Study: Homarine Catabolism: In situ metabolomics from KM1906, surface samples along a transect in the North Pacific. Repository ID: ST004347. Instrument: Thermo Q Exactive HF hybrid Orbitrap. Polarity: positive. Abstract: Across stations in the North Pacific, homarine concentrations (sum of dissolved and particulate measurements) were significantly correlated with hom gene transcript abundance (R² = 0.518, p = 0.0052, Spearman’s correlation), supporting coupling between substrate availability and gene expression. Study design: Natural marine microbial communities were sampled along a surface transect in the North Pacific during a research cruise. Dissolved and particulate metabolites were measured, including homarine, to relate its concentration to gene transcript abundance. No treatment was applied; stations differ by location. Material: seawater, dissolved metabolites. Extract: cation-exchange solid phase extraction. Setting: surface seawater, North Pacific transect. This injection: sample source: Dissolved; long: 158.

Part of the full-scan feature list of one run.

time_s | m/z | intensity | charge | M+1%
407 | 180.066 | 2.3e4 | - | -
407 | 142.086 | 2.1e4 | - | -
407 | 230.916 | 1.5e4 | - | -
408 | 144.102 | 3.6e4 | - | -
408 | 141.066 | 2.2e4 | - | -
408 | 239.095 | 2.0e4 | - | -
408 | 160.097 | 2.0e4 | - | -
408 | 160.133 | 1.7e4 | - | -
408 | 128.107 | 1.6e4 | - | -
408 | 101.079 | 1.5e4 | - | -
409 | 399.395 | 1.5e4 | - | -
410 | 174.113 | 1.8e4 | - | -
410 | 198.076 | 1.5e4 | - | -
410 | 126.066 | 2.0e4 | - | -
410 | 107.086 | 1.8e4 | - | -
411 | 136.022 | 4.1e4 | - | -
412 | 468.973 | 2.7e4 | - | -
412 | 110.060 | 1.8e4 | - | -
412 | 98.090 | 1.8e4 | - | -
413 | 302.306 | 1.6e4 | - | -
414 | 285.973 | 5.0e4 | - | -
414 | 234.134 | 1.9e4 | - | -
414 | 155.154 | 1.6e4 | - | -
415 | 231.134 | 4.0e4 | - | -
415 | 183.161 | 2.5e4 | - | -
415 | 183.149 | 1.8e4 | - | -
415 | 264.160 | 1.8e4 | - | -
415 | 149.014 | 1.6e4 | - | -
416 | 269.057 | 5.6e4 | - | -
416 | 139.050 | 5.3e4 | - | -
416 | 162.113 | 3.5e4 | - | -
416 | 152.071 | 2.6e4 | - | -
416 | 198.128 | 2.1e4 | - | -
416 | 200.968 | 1.8e4 | - | -
416 | 330.264 | 1.6e4 | - | -
416 | 156.102 | 1.5e4 | - | -
417 | 227.201 | 1.7e4 | - | -
417 | 153.091 | 1.7e4 | - | -
418 | 319.055 | 1.5e4 | - | -
418 | 209.043 | 1.5e4 | - | -
419 | 114.055 | 2.0e4 | - | -
419 | 330.958 | 1.6e4 | - | -
420 | 112.051 | 5.4e4 | - | -
420 | 181.122 | 1.7e4 | - | -
420 | 416.374 | 1.6e4 | - | -
420 | 447.348 | 1.5e4 | - | -
421 | 116.052 | 7.3e4 | - | -
421 | 457.069 | 3.9e4 | - | -
421 | 170.118 | 1.7e4 | - | -
421 | 208.170 | 1.7e4 | - | -
421 | 117.066 | 1.6e4 | - | -
422 | 119.053 | 5.8e4 | - | -
422 | 216.066 | 3.5e4 | - | -
422 | 208.118 | 2.6e4 | - | -
422 | 401.888 | 2.1e4 | - | -
422 | 351.945 | 2.1e4 | - | -
422 | 275.175 | 2.0e4 | - | -
422 | 354.994 | 1.7e4 | - | -
422 | 116.045 | 1.7e4 | - | -
422 | 172.133 | 1.7e4 | - | -
422 | 425.267 | 1.6e4 | - | -
422 | 105.070 | 1.5e4 | - | -
422 | 230.065 | 1.4e4 | - | -
423 | 150.027 | 2.7e4 | - | -
423 | 180.102 | 1.8e4 | - | -
423 | 157.170 | 1.7e4 | - | -
423 | 261.955 | 1.5e4 | - | -
424 | 214.984 | 1.8e4 | - | -
424 | 202.217 | 1.6e4 | - | -
425 | 211.108 | 2.6e4 | - | -
425 | 226.211 | 2.5e4 | - | -
425 | 222.112 | 2.4e4 | - | -
425 | 469.939 | 1.7e4 | - | -
425 | 198.113 | 1.6e4 | - | -
426 | 95.019 | 1.9e4 | - | -
427 | 233.090 | 6.5e4 | - | -
427 | 313.176 | 2.8e4 | - | -
427 | 154.050 | 2.6e4 | - | -
427 | 113.071 | 2.2e4 | - | -
427 | 124.112 | 1.9e4 | - | -
427 | 197.129 | 1.8e4 | - | -
427 | 99.025 | 1.7e4 | - | -
427 | 181.140 | 1.6e4 | - | -
427 | 104.968 | 1.5e4 | - | -
428 | 256.166 | 3.2e4 | - | -
428 | 191.164 | 2.5e4 | - | -
428 | 193.134 | 2.2e4 | - | -
428 | 243.055 | 1.7e4 | - | -
428 | 153.077 | 1.6e4 | - | -
428 | 126.053 | 1.5e4 | - | -
429 | 112.051 | 4.9e4 | - | -
429 | 172.097 | 4.2e4 | - | -
429 | 251.223 | 2.2e4 | - | -
429 | 153.091 | 2.1e4 | - | -
429 | 161.012 | 2.0e4 | - | -
429 | 136.062 | 1.7e4 | - | -
430 | 147.080 | 2.6e4 | - | -
430 | 198.149 | 2.5e4 | - | -
430 | 109.102 | 2.1e4 | - | -
430 | 135.011 | 2.0e4 | - | -
